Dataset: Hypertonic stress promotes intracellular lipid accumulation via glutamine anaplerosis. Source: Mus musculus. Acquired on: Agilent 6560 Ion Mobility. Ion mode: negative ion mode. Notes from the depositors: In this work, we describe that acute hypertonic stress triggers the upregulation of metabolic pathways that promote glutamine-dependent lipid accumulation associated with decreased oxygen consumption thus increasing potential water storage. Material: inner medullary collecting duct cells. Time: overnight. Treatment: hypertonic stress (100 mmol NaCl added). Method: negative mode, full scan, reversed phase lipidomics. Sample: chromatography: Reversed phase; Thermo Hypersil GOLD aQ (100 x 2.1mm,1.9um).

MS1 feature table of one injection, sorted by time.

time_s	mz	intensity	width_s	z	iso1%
1773	254.9891	7.8e3	18	-	-
1774	298.9992	7.7e3	6	-	-
1775	495.0188	1.0e4	51	1	25
1776	597.0239	1.1e4	16	-	-
1778	336.9991	1.1e4	16	-	-
1778	495.0081	1.0e4	5	-	-
1781	339.0066	1.2e4	9	-	-
1783	593.0311	8.8e3	54	-	-
1783	304.9972	8.0e3	12	-	-
1785	286.9978	9.9e3	31	-	-
1785	303.0062	7.7e3	8	-	-
1786	282.9980	7.8e3	9	-	-
1787	355.0050	9.6e3	10	-	-
1787	335.0029	8.7e3	27	-	-
1795	615.0293	1.1e4	40	-	-
